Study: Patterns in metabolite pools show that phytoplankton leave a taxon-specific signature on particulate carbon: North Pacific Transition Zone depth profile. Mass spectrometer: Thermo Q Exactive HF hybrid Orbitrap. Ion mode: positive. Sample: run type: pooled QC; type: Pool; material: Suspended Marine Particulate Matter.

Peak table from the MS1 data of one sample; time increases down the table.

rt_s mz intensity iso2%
121 121.076 3.8e4 -
122 166.134 2.4e5 -
122 167.107 1.0e5 -
122 96.081 8.6e4 -
122 418.264 8.4e4 -
122 313.044 5.3e4 -
122 174.149 4.9e4 -
122 313.143 4.2e4 -
122 101.108 3.5e4 -
122 234.134 3.5e4 -
122 130.065 3.5e4 -
122 442.258 3.1e4 -
123 134.064 1.9e5 -
123 185.117 5.0e4 -
123 267.207 4.1e4 -
123 318.181 3.7e4 -
123 152.118 3.1e4 -
124 180.102 1.2e5 -
124 230.175 1.1e5 -
124 212.164 1.0e5 -
124 124.043 5.1e4 -
124 148.076 3.6e4 -
125 339.920 5.3e4 -
125 121.072 3.9e4 -
125 173.092 3.5e4 -
127 374.239 9.9e4 -
128 117.102 1.4e5 -
128 302.207 7.8e4 -
128 152.128 6.6e4 -
128 318.191 5.7e4 -
128 275.143 3.1e4 -
128 453.343 6.4e4 -
128 206.129 6.3e4 -
128 331.202 5.2e4 -
128 218.129 3.5e4 -
128 382.200 3.4e4 -
129 132.965 4.5e4 -
129 446.865 4.2e4 -
129 204.113 3.8e4 -
129 63.058 3.3e4 -
129 286.165 3.3e4 -
130 133.086 8.8e4 -
130 249.127 7.2e4 -
130 177.113 6.4e4 -
130 332.218 5.6e4 -
130 160.133 4.9e4 -
130 313.186 4.7e4 -
130 396.802 4.2e4 -
130 279.207 3.9e4 -
131 347.160 9.5e4 -
131 330.212 6.1e4 -
131 155.118 4.1e4 -
131 340.259 4.1e4 -
131 288.144 4.0e4 -
131 324.192 3.6e4 -
132 127.075 1.0e5 -
132 135.097 8.8e4 -
132 255.134 6.1e4 -
132 265.191 3.3e4 -
133 155.107 1.1e5 -
133 223.094 9.3e4 -
134 322.847 2.5e5 -
134 198.053 2.5e5 -
134 217.155 2.1e5 -
134 222.053 1.7e5 -
134 362.218 6.3e4 -
134 172.097 6.3e4 -
134 272.150 3.5e4 -
135 416.987 5.6e4 -
135 220.097 5.0e4 -
135 240.171 4.3e4 -
135 100.059 4.1e4 -
135 140.107 3.6e4 -
136 198.149 1.3e5 -
136 129.070 9.2e4 -
136 329.150 8.2e4 -
136 216.159 8.1e4 -
136 245.150 7.2e4 -
136 263.139 5.8e4 -
136 373.245 4.3e4 -
136 91.095 4.0e4 -
136 234.912 3.8e4 -
136 403.255 3.6e4 -
136 131.162 3.3e4 -
137 151.087 1.3e5 -
137 269.160 8.1e4 -
137 318.202 6.3e4 -
138 295.165 2.5e5 -
138 123.081 2.5e5 -
138 229.155 1.8e5 -
138 95.086 1.5e5 -
138 356.155 1.4e5 -
138 359.229 1.4e5 -
138 117.070 1.2e5 -
138 124.076 1.2e5 -
138 165.102 1.1e5 -
138 121.065 9.6e4 -
138 135.081 9.5e4 -
138 288.192 8.8e4 -
138 205.109 8.3e4 -
138 93.070 8.0e4 -
138 180.113 7.9e4 -
138 136.062 7.8e4 -
138 162.103 7.4e4 -
138 190.097 7.3e4 -
138 204.088 7.2e4 -
138 300.181 6.8e4 -
138 155.118 6.3e4 -
138 184.097 5.9e4 -
138 107.086 5.2e4 -
138 106.065 4.7e4 -
138 111.081 4.5e4 -
138 174.103 4.4e4 -
138 108.056 3.8e4 -
139 89.060 2.4e5 -
139 164.107 2.4e5 -
139 110.060 2.3e5 -
139 139.087 2.3e5 -
139 154.077 2.0e5 -
139 211.144 1.9e5 -
139 262.165 1.9e5 -
139 201.112 1.9e5 -
139 166.086 1.6e5 -
139 169.086 1.6e5 -
139 120.081 1.5e5 -
139 105.070 1.5e5 -
139 196.145 1.3e5 -
139 148.087 1.3e5 -
139 204.123 1.2e5 -
139 178.086 1.2e5 -
139 280.154 1.2e5 -
139 264.159 1.1e5 -
139 316.285 1.0e5 -
139 181.108 1.0e5 -
139 263.111 1.0e5 -
139 286.128 1.0e5 -
139 267.134 9.9e4 -
139 137.071 9.9e4 -
139 290.062 9.8e4 -
139 138.103 9.7e4 -
139 98.060 9.5e4 -
139 333.145 9.3e4 -
139 210.112 9.1e4 -
139 231.124 9.0e4 -
139 197.122 8.9e4 -
139 176.082 8.8e4 -
139 167.082 8.7e4 -
139 191.093 8.6e4 -
139 274.176 8.6e4 -
139 340.175 8.5e4 -
139 245.139 8.4e4 -
139 175.098 8.1e4 -
139 193.109 8.0e4 -
139 241.118 8.0e4 -
139 198.112 8.0e4 -
139 138.091 7.3e4 -
139 141.102 7.1e4 -
139 178.097 6.9e4 -
139 174.113 6.9e4 -
139 145.097 6.7e4 -
139 109.065 6.7e4 -
139 246.134 6.6e4 -
139 152.107 6.5e4 -
139 216.124 6.5e4 -
139 144.102 6.4e4 -
139 242.139 6.4e4 -
139 149.071 6.4e4 -
139 256.154 6.3e4 -
139 246.170 5.9e4 -
139 265.143 5.8e4 -
139 114.055 5.8e4 -
139 244.118 5.8e4 -
139 209.129 5.7e4 -
139 225.123 5.4e4 -
139 152.071 5.4e4 -
139 195.113 5.2e4 -
139 163.087 4.9e4 -
139 95.050 4.8e4 -
139 221.129 4.7e4 -
139 179.118 4.6e4 -
139 234.134 4.6e4 -
139 150.091 4.5e4 -
139 208.108 4.5e4 -
139 268.154 4.3e4 -
139 183.113 4.1e4 -
139 115.087 3.9e4 -
139 156.113 3.6e4 -
140 152.082 2.4e5 -
140 163.098 2.4e5 -
140 315.301 2.3e5 -
140 270.134 1.6e5 -
140 190.108 1.4e5 -
140 188.128 1.3e5 -
140 154.097 1.3e5 -
140 142.086 1.2e5 -
140 233.150 1.1e5 -
140 156.102 1.0e5 -
140 173.128 1.0e5 -
140 189.113 9.5e4 -
140 82.066 9.1e4 -
140 134.071 8.9e4 -
140 281.150 8.6e4 -
140 150.066 7.7e4 -
140 240.123 7.6e4 -
140 136.076 7.1e4 -
140 169.097 7.1e4 -
140 329.280 6.9e4 -
140 128.107 6.0e4 -
140 105.074 5.9e4 -
140 181.097 5.7e4 -
140 139.075 5.6e4 -
140 139.098 5.5e4 -
140 191.129 5.4e4 -
140 177.077 5.1e4 -
140 422.184 5.1e4 -
140 211.108 4.7e4 -
140 154.086 4.6e4 -
140 194.093 4.5e4 -
140 244.263 4.3e4 -
140 115.050 4.3e4 -
140 176.118 4.2e4 -
140 86.061 2.1e5 -
140 142.098 1.5e5 -
140 380.174 1.1e5 -
140 187.004 1.1e5 -
140 394.189 8.7e4 -
140 137.082 8.4e4 -
140 194.129 7.7e4 -
140 244.154 7.7e4 -
140 140.118 6.2e4 -
140 170.092 6.1e4 -
140 312.193 5.3e4 -
140 190.050 3.8e4 -
141 225.207 2.3e5 -
141 164.093 5.1e4 -
141 323.175 4.8e4 -
142 275.091 2.1e5 -
142 165.071 8.0e4 -
142 330.264 7.3e4 -
142 336.147 5.1e4 -
142 134.118 4.9e4 -
142 197.128 4.7e4 -
142 100.059 4.6e4 -
142 505.221 3.4e4 -
143 128.082 2.5e5 -
143 124.041 1.5e5 -
143 147.113 6.7e4 -
143 135.097 6.5e4 -
143 259.255 6.3e4 -
143 105.066 6.2e4 -
143 261.160 5.5e4 -
143 274.057 5.3e4 -
143 329.125 5.0e4 -
143 120.066 4.7e4 -
143 242.284 4.5e4 -
143 93.045 4.1e4 -
143 277.088 4.0e4 -
143 279.159 4.0e4 -
143 122.060 3.9e4 -
143 131.162 3.8e4 -
143 249.185 3.6e4 -
144 141.051 1.9e5 -
144 126.078 1.1e5 -
144 314.186 8.4e4 -
144 180.044 5.5e4 -
144 214.127 3.9e4 -
144 280.121 3.3e4 -
144 100.051 3.2e4 -
145 69.045 1.9e5 -
145 257.113 6.4e4 -
145 151.035 4.7e4 -
145 94.547 4.2e4 -
145 113.084 4.1e4 -
145 89.108 3.6e4 -
145 64.065 3.2e4 -
146 656.253 2.5e5 -
146 382.200 6.6e4 -
146 229.118 5.7e4 -
146 192.096 4.5e4 -
146 143.067 3.8e4 -
146 313.143 3.7e4 -
146 108.056 3.2e4 -
146 438.179 3.1e4 -
147 198.080 1.6e5 -
147 89.116 1.5e5 -
147 434.168 9.4e4 -
147 212.895 4.7e4 -
147 445.667 4.0e4 -
148 124.041 1.3e5 -
148 156.077 1.2e5 -
148 259.132 5.2e4 -
148 578.274 3.9e4 -
148 122.547 3.4e4 -
148 148.039 3.4e4 -
149 550.709 8.4e4 -
149 195.088 5.8e4 -
149 539.712 5.4e4 -
149 91.095 4.6e4 -
149 186.222 3.8e4 -
149 241.004 3.8e4 -
149 115.095 3.6e4 -
149 328.202 3.4e4 -
149 461.139 3.3e4 -
150 136.022 4.6e4 -
152 89.071 1.8e5 -
152 124.112 6.1e4 -
152 227.111 3.7e4 -
153 328.624 9.8e4 -
153 256.263 3.1e4 -
153 353.352 3.1e4 -
154 114.559 1.5e5 -
154 71.061 3.8e4 -
154 147.055 3.7e4 -
154 79.022 3.7e4 -
155 142.123 7.2e4 -
155 288.144 3.1e4 -
156 435.168 4.7e4 -
156 245.150 3.4e4 -
156 107.086 3.2e4 -
159 260.113 2.3e5 -
159 151.092 1.0e5 -
159 199.144 3.4e4 -
159 342.218 3.2e4 -
160 176.093 3.4e4 -
160 193.002 3.4e4 -
161 357.098 6.0e4 -
161 60.082 4.5e4 -
161 242.284 3.5e4 -
161 208.108 3.5e4 -
161 158.096 3.5e4 -
161 156.138 3.1e4 -
162 227.212 3.6e4 -
162 234.912 3.5e4 -
162 64.065 3.2e4 -
162 122.547 3.1e4 -
163 399.394 3.0e4 -
164 119.086 1.0e5 -
167 196.144 3.7e4 -
167 281.888 3.4e4 -
168 398.994 4.0e4 -
168 168.102 3.5e4 -
169 97.040 2.2e5 -
169 186.113 3.1e4 -
170 414.260 3.9e4 -
171 249.185 4.9e4 -
171 219.124 3.8e4 -
171 314.908 3.6e4 -
171 328.202 3.1e4 -
172 219.899 1.0e5 -
172 195.124 6.4e4 -
172 242.158 4.0e4 -
172 140.107 3.1e4 -
172 133.076 3.1e4 -
172 240.179 9.2e4 -
172 94.547 3.9e4 -
173 262.144 3.6e4 -
173 415.211 3.3e4 -
173 308.197 3.1e4 -
175 168.096 1.5e5 -
175 122.547 3.2e4 -
175 149.107 3.2e4 -
176 147.977 3.5e4 -
177 242.223 7.9e4 -
177 165.139 4.2e4 -
177 299.160 4.2e4 -
177 342.217 3.5e4 -
177 182.173 3.2e4 -
177 107.086 3.0e4 -
178 130.967 1.1e5 -
178 115.087 3.9e4 -
178 191.129 3.5e4 -
178 210.124 3.4e4 -
179 339.920 6.8e4 -
179 261.160 4.2e4 -
179 121.072 3.6e4 -
179 323.175 3.3e4 -
179 145.097 3.0e4 -
179 168.102 3.0e4 -
180 204.124 3.8e4 -
180 211.108 3.2e4 -
180 227.502 3.0e4 -
182 273.207 3.9e4 -
182 244.133 3.5e4 -
182 182.129 3.2e4 -
182 243.134 3.1e4 -
183 152.118 4.1e4 -
183 177.077 3.5e4 -
183 540.213 3.2e4 -
183 131.082 7.9e4 -
183 147.977 3.9e4 -
184 166.061 9.7e4 -
184 148.097 8.0e4 -
184 132.965 5.7e4 -
184 153.139 4.2e4 -
184 271.137 3.3e4 -
185 203.139 1.9e5 -
185 259.132 6.4e4 -
185 94.547 3.7e4 -
185 447.161 3.5e4 -
186 198.079 1.9e5 -
